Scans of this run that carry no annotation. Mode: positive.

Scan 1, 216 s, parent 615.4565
Abundant (>30%): 615.453 | Less abundant (5-30%): 133.085; 557.162; 606.940; 607.441 | Low abundance (<5%): 89.060; 177.111; 221.138; 265.167; 309.189; 341.342; 353.210; 385.366; 397.241; 413.262; 480.801; 481.295; 498.153; 555.253; 556.170; 598.429; 608.383

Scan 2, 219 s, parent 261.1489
Abundant (>30%): 98.977; 99.980; 139.999; 141.008; 158.992; 160.036; 201.060 | Less abundant (5-30%): 59.068; 157.054; 159.031; 160.001; 201.027; 201.100; 220.057; 244.123 | Low abundance (<5%): 55.995; 57.070; 59.061; 71.952; 149.022; 159.041; 200.020

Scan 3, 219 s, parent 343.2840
Abundant (>30%): 302.143 | Less abundant (5-30%): 101.025; 119.036; 163.077; 181.090; 256.167; 301.136; 327.069; 327.081 | Low abundance (<5%): 59.063; 88.111; 105.031; 174.989; 200.125; 226.997; 251.006; 260.167; 283.007; 285.161; 326.276; 326.306; 327.101

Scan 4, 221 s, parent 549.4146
Abundant (>30%): 540.904; 549.415 | Less abundant (5-30%): 133.083; 177.109; 221.137; 317.106; 414.763; 489.257; 532.276; 541.408 | Low abundance (<5%): 89.060; 199.126; 309.193; 335.120; 353.222; 377.807; 385.375; 406.251; 489.227; 503.298; 532.386; 532.893

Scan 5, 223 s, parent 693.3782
Abundant (>30%): 693.378 | Less abundant (5-30%): 413.263; 414.270; 415.271 | Low abundance (<5%): 59.062; 301.139; 302.143; 303.152; 347.267; 578.514; 578.537; 632.151; 633.168; 633.188

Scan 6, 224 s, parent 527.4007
Abundant (>30%): 518.888; 527.402 | Less abundant (5-30%): 89.060; 133.086; 177.112; 384.235; 519.392 | Low abundance (<5%): 59.064; 137.068; 199.124; 221.141; 243.147; 265.160; 341.337; 385.357; 385.377; 392.751; 485.309; 503.306; 510.378; 517.242; 525.735

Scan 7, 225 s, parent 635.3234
Abundant (>30%): 635.327 | Less abundant (5-30%): 467.142; 523.200; 579.261 | Low abundance (<5%): 163.112; 215.145; 219.174; 223.050; 241.195; 271.205; 279.116; 305.034; 335.182; 361.098; 411.064; 558.159; 573.177; 575.179; 618.170; 618.189; 618.426; 618.466

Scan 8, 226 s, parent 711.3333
Abundant (>30%): 711.343 | Less abundant (5-30%): 59.064; 413.263; 651.136; 651.180; 651.287 | Low abundance (<5%): 219.172; 266.969; 321.227; 353.269; 413.283; 433.372; 498.144; 597.238; 609.142; 615.184; 616.154; 616.184; 650.153; 651.352; 651.466; 667.263

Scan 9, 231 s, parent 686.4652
Abundant (>30%): 279.158; 391.283 | Less abundant (5-30%): 149.023; 167.033; 205.084; 686.466 | Low abundance (<5%): 113.133; 261.148; 296.186; 408.313; 616.177

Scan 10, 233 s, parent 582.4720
Abundant (>30%): 582.470 | Less abundant (5-30%): 88.113; 565.377 | Low abundance (<5%): 104.106; 175.117; 524.368; 547.383

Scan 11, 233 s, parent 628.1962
Abundant (>30%): 355.070; 371.102; 628.197 | Less abundant (5-30%): 207.033; 223.063; 266.999; 281.051; 297.087; 341.019; 429.090; 445.120; 593.152; 611.171 | Low abundance (<5%): 73.049; 149.043; 241.074; 389.098; 389.122; 453.356; 577.115; 593.195; 611.460

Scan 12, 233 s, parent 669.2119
Abundant (>30%): 669.221 | Less abundant (5-30%): 59.063; 616.180; 616.205; 633.181; 652.349 | Low abundance (<5%): 175.126; 219.076; 279.093; 279.109; 279.151; 279.193; 391.275; 391.302; 413.258; 547.071; 606.830; 609.235; 609.442; 633.165; 634.467; 651.103

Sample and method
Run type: pooled QC
Method: QTOF positive mode
Title: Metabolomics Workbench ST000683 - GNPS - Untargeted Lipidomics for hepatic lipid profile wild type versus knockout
